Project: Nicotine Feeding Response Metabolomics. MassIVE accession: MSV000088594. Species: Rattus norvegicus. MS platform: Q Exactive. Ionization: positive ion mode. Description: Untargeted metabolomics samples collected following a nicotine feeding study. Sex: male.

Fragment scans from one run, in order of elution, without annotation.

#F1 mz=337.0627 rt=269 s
337.0625:100 204.0250:20 132.0036:14 279.0567:13 203.0774:10 175.0457:7 247.0670:7 138.0531:6 233.0514:6 217.0564:6 146.0195:5 221.0877:4 160.0350:4 261.0459:4 62.9822:3 178.0091:2 317.0561:2 164.0298:2

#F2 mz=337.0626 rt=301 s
337.0626:100 204.0247:31 132.0036:17 279.0560:17 203.0775:16 175.0461:9 247.0667:8 80.9481:7 217.0573:7 138.0530:6 178.0097:5 221.0878:4 91.8907:4 90.9766:4 242.7920:4 97.0650:4 289.2591:4 164.0302:4

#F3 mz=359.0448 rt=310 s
359.0449:100 269.0490:51 90.9767:20 204.0251:19 257.0490:12 62.9822:12 301.0392:10 123.0807:10 287.0588:10 199.9915:8 142.9178:8 132.0039:7 294.1055:7 77.0249:7 125.0284:6

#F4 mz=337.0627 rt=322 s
337.0625:100 204.0247:29 132.0037:20 279.0573:14 203.0775:13 80.9481:12 175.0458:11 138.0531:9 90.9768:8 217.0561:7 178.0090:6 221.0876:6 91.8911:6 106.0454:5 147.8977:5 168.9322:4 164.0298:4 114.9598:4

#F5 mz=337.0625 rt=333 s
337.0623:100 80.9481:30 204.0250:27 132.0037:18 279.0568:18 203.0775:14 82.9452:13 233.0510:12 309.0528:7 123.0804:7 94.9057:6 167.1124:6 91.8913:6 157.0415:6 90.8971:6

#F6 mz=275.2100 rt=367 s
275.2099:100 157.0498:50 90.9767:48 80.9481:47 88.0760:31 106.0866:24 256.2631:22 188.9109:20 182.8784:20 233.7517:19 51.9873:16

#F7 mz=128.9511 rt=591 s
87.0042:100 113.9640:61 96.0094:12 77.9990:10 86.0066:8 88.9527:8 112.9670:7 110.0202:7 98.0137:5 111.9686:5 87.0554:3 97.0078:2 60.0449:2

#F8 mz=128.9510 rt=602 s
87.0042:100 113.9640:59 88.9527:9 96.0094:9 77.9990:8 86.0065:6 97.0078:5 111.9685:4 87.0554:4 110.0203:4 84.0810:4 112.9670:3 100.0245:3 120.0238:2 106.9633:2

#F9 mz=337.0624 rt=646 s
337.0626:100 204.0253:25 215.0876:21 132.0036:19 279.0570:17 197.0775:17 203.0775:15 317.0559:14 267.0461:13 175.0468:12 138.0534:8 149.9789:8 141.9980:8 265.0656:7 321.3966:7 310.1873:7 270.2717:7 334.3979:6

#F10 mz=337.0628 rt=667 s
337.0623:100 204.0248:19 215.0871:18 132.0036:17 267.0464:16 203.0770:13 279.0559:13 317.0556:9 175.0460:8 247.0674:8 164.8732:8 249.0341:7 139.0075:7 138.0525:7 221.0885:7 160.0357:7 197.0782:7 265.0645:7

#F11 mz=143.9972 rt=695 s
84.9599:100 100.1122:34 102.9704:17 120.9811:8 114.1155:8 121.9665:7 125.9866:4 72.0811:4 122.0196:4 120.0239:4 143.9972:3 116.9723:2

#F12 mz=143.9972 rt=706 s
84.9599:100 100.1122:37 102.9704:17 114.1154:7 120.9811:7 125.9866:6 121.9664:5 72.0811:4 120.0238:4 122.0195:4 116.9721:4 143.9972:3 56.9653:3
